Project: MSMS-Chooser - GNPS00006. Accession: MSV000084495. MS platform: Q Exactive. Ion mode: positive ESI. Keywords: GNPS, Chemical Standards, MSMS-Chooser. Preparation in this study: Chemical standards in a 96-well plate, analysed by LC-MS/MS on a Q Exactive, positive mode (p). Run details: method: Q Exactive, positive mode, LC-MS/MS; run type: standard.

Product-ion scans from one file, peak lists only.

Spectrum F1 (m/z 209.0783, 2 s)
-----
m/z:209.0787 | rel_int:100
m/z:163.1120 | rel_int:3
m/z:157.7986 | rel_int:2
m/z:149.0964 | rel_int:3
m/z:149.0600 | rel_int:3
m/z:146.0268 | rel_int:2
m/z:139.0638 | rel_int:2
m/z:135.0807 | rel_int:2
m/z:126.1280 | rel_int:4
m/z:121.0626 | rel_int:3
m/z:113.0601 | rel_int:2
m/z:107.9130 | rel_int:2
m/z:87.1169 | rel_int:2
m/z:87.0844 | rel_int:2
m/z:86.0969 | rel_int:2
m/z:84.9604 | rel_int:2
m/z:57.0705 | rel_int:2
-----

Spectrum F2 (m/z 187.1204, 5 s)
-----
m/z:187.1205 | rel_int:100
m/z:176.9809 | rel_int:33
m/z:175.0014 | rel_int:90
m/z:173.0126 | rel_int:8
m/z:173.0061 | rel_int:6
m/z:162.1201 | rel_int:6
m/z:160.9858 | rel_int:11
m/z:159.8328 | rel_int:7
m/z:153.8836 | rel_int:6
m/z:150.1233 | rel_int:6
m/z:127.9570 | rel_int:6
m/z:121.8998 | rel_int:6
m/z:114.9205 | rel_int:6
m/z:106.9399 | rel_int:22
m/z:105.9321 | rel_int:28
m/z:102.9709 | rel_int:10
m/z:84.9604 | rel_int:48
m/z:72.9938 | rel_int:5
m/z:70.0659 | rel_int:7
m/z:68.9927 | rel_int:5
m/z:61.9445 | rel_int:5
m/z:56.9656 | rel_int:8
-----

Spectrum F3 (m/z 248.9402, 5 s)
-----
m/z:221.0473 | rel_int:7
m/z:204.0546 | rel_int:4
m/z:203.8828 | rel_int:100
m/z:203.1044 | rel_int:6
m/z:202.0388 | rel_int:2
m/z:191.0681 | rel_int:3
m/z:186.0442 | rel_int:12
m/z:185.0361 | rel_int:9
m/z:184.0283 | rel_int:10
m/z:170.0129 | rel_int:3
m/z:149.9398 | rel_int:2
m/z:124.1209 | rel_int:2
m/z:122.1328 | rel_int:3
m/z:121.9505 | rel_int:3
m/z:104.9708 | rel_int:2
m/z:102.9708 | rel_int:6
m/z:84.9604 | rel_int:52
m/z:67.0601 | rel_int:2
-----

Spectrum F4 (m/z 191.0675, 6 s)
-----
m/z:175.1131 | rel_int:7
m/z:173.9683 | rel_int:5
m/z:137.8927 | rel_int:6
m/z:135.0443 | rel_int:14
m/z:111.0878 | rel_int:5
m/z:109.0654 | rel_int:8
m/z:104.8495 | rel_int:5
m/z:102.9708 | rel_int:20
m/z:91.9219 | rel_int:5
m/z:84.9604 | rel_int:100
m/z:83.9384 | rel_int:5
m/z:80.1110 | rel_int:5
m/z:78.0054 | rel_int:5
m/z:70.9176 | rel_int:6
m/z:62.9855 | rel_int:6
m/z:61.0056 | rel_int:5
-----

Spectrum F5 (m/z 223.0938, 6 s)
-----
m/z:223.0943 | rel_int:100
m/z:205.0836 | rel_int:5
m/z:186.8283 | rel_int:4
m/z:166.8826 | rel_int:4
m/z:163.0732 | rel_int:6
m/z:148.0546 | rel_int:4
m/z:141.9861 | rel_int:4
m/z:141.9749 | rel_int:4
m/z:135.8922 | rel_int:5
m/z:123.0419 | rel_int:5
m/z:102.9705 | rel_int:5
m/z:96.9844 | rel_int:4
m/z:94.0756 | rel_int:4
m/z:93.0126 | rel_int:4
m/z:91.9213 | rel_int:5
m/z:84.9603 | rel_int:13
m/z:69.0707 | rel_int:5
-----

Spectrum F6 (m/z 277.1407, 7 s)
-----
m/z:277.1413 | rel_int:100
m/z:262.9287 | rel_int:18
m/z:235.1326 | rel_int:5
m/z:151.9686 | rel_int:4
m/z:134.9565 | rel_int:3
m/z:123.0418 | rel_int:5
m/z:116.8417 | rel_int:4
m/z:91.9204 | rel_int:5
m/z:66.9886 | rel_int:3
m/z:62.0651 | rel_int:3
-----

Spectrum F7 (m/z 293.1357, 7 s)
-----
m/z:293.1361 | rel_int:100
m/z:275.1248 | rel_int:5
m/z:85.0327 | rel_int:4
m/z:59.9951 | rel_int:4
-----

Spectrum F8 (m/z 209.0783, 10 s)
-----
m/z:209.0786 | rel_int:100
m/z:191.0682 | rel_int:4
m/z:186.9795 | rel_int:2
m/z:179.9194 | rel_int:2
m/z:178.0419 | rel_int:2
m/z:151.0753 | rel_int:3
m/z:139.1814 | rel_int:2
m/z:136.9308 | rel_int:2
m/z:135.1171 | rel_int:2
m/z:123.0808 | rel_int:3
m/z:100.1128 | rel_int:2
m/z:86.0970 | rel_int:3
m/z:84.9605 | rel_int:5
m/z:57.0708 | rel_int:5
-----

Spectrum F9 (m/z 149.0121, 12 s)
-----
m/z:136.9581 | rel_int:1
m/z:127.8560 | rel_int:1
m/z:121.1014 | rel_int:2
m/z:121.0287 | rel_int:16
m/z:120.9811 | rel_int:4
m/z:107.0859 | rel_int:3
m/z:105.9635 | rel_int:6
m/z:102.9708 | rel_int:20
m/z:100.8623 | rel_int:1
m/z:97.0084 | rel_int:2
m/z:93.0705 | rel_int:4
m/z:93.0341 | rel_int:2
m/z:91.9207 | rel_int:1
m/z:85.0916 | rel_int:1
m/z:84.9604 | rel_int:100
m/z:83.9599 | rel_int:1
m/z:73.9969 | rel_int:1
m/z:65.0393 | rel_int:4
m/z:62.9826 | rel_int:3
m/z:62.0929 | rel_int:1
m/z:61.8929 | rel_int:1
m/z:56.9656 | rel_int:3
-----

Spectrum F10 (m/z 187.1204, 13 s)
-----
m/z:176.9809 | rel_int:29
m/z:176.9383 | rel_int:8
m/z:175.0015 | rel_int:100
m/z:160.9859 | rel_int:13
m/z:156.9911 | rel_int:8
m/z:119.8681 | rel_int:7
m/z:102.9707 | rel_int:10
m/z:95.8807 | rel_int:5
m/z:91.9205 | rel_int:8
m/z:84.9604 | rel_int:57
m/z:71.0498 | rel_int:6
m/z:70.0659 | rel_int:10
m/z:66.9851 | rel_int:5
m/z:56.9656 | rel_int:14
-----

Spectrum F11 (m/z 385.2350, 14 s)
-----
m/z:385.2353 | rel_int:100
m/z:287.1249 | rel_int:9
m/z:225.1532 | rel_int:6
m/z:180.9629 | rel_int:5
m/z:123.0419 | rel_int:10
m/z:71.9687 | rel_int:5
m/z:70.0659 | rel_int:8
-----

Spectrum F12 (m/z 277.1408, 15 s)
-----
m/z:277.1413 | rel_int:100
m/z:262.9287 | rel_int:11
m/z:258.0928 | rel_int:3
m/z:246.9140 | rel_int:5
m/z:221.1171 | rel_int:3
m/z:206.2335 | rel_int:3
m/z:198.8080 | rel_int:4
m/z:123.0417 | rel_int:5
m/z:80.0593 | rel_int:3
-----

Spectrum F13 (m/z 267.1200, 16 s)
-----
m/z:267.1206 | rel_int:100
m/z:243.0510 | rel_int:5
m/z:209.0791 | rel_int:24
m/z:179.1049 | rel_int:9
m/z:146.9938 | rel_int:5
m/z:123.0420 | rel_int:10
m/z:84.9603 | rel_int:6
m/z:84.9154 | rel_int:4
m/z:84.0816 | rel_int:5
m/z:67.0843 | rel_int:4
m/z:66.0178 | rel_int:5
-----

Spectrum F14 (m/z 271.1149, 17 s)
-----
m/z:271.1149 | rel_int:88
m/z:260.9331 | rel_int:30
m/z:252.2193 | rel_int:18
m/z:197.0789 | rel_int:100
m/z:186.2217 | rel_int:32
m/z:123.0420 | rel_int:56
m/z:84.9605 | rel_int:22
m/z:70.0179 | rel_int:16
m/z:68.9727 | rel_int:14
m/z:66.9119 | rel_int:14
m/z:57.0708 | rel_int:15
m/z:51.9827 | rel_int:12
-----
